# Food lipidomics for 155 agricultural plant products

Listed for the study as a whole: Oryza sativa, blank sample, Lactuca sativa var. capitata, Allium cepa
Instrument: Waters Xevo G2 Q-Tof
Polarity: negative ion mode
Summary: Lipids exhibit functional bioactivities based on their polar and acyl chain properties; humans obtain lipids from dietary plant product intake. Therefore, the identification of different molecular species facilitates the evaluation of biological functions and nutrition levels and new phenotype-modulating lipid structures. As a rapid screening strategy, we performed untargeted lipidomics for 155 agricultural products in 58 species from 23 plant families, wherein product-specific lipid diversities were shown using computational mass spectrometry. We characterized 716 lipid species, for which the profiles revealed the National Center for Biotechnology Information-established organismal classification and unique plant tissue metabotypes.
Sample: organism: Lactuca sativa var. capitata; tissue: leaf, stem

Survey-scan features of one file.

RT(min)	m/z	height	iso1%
14.28	137.007	1.6e2	-
14.29	205.943	1.5e2	-
14.29	184.916	1.5e2	-
14.29	106.040	1.8e2	-
14.29	299.003	1.5e2	-
14.30	136.863	2.5e2	-
14.30	166.907	2.4e2	-
14.30	252.992	1.8e2	-
14.31	141.864	1.8e2	-
14.31	236.760	1.5e2	-
14.31	178.977	3.1e2	-
14.31	184.923	1.5e2	-
14.32	322.712	2.8e2	-
14.32	232.772	1.3e2	-
14.33	162.837	4.6e2	-
14.33	174.955	2.5e2	-
14.33	146.938	2.1e2	-
14.33	102.947	1.7e2	-
14.33	187.858	4.8e2	-
14.33	205.936	1.6e2	-
14.33	221.843	1.5e2	-
14.34	276.736	2.1e2	-
14.34	144.884	1.9e2	-
14.34	206.972	2.7e2	-
14.35	168.886	2.0e2	-
14.35	123.053	1.7e2	-
14.36	162.841	3.5e2	-
14.36	160.840	4.9e2	-
14.36	141.862	1.8e2	-
14.37	322.717	3.0e2	-
14.37	228.977	2.1e2	-
14.37	203.938	1.5e2	-
14.37	122.035	1.2e2	-
14.38	184.918	2.1e2	-
14.38	142.880	1.9e2	-
14.38	299.002	1.8e2	-
14.38	137.008	1.4e2	-
14.40	109.042	5.2e2	-
14.40	178.979	2.7e2	-
14.40	232.760	2.5e2	-
14.40	187.864	5.2e2	-
14.40	230.983	1.7e2	-
14.41	141.869	2.4e2	-
14.41	144.882	2.6e2	-
14.42	187.859	4.0e2	-
14.43	322.708	3.2e2	-
14.43	162.838	3.1e2	-
14.43	136.862	2.2e2	-
14.44	210.900	4.4e2	-
14.45	102.951	2.8e2	-
14.45	142.885	2.5e2	-
14.45	206.973	3.4e2	-
14.46	324.718	2.2e2	-
14.47	182.956	1.8e2	-
14.47	295.047	2.5e2	-
14.47	184.914	4.0e2	-
14.47	144.879	1.9e2	-
14.48	189.856	2.8e2	-
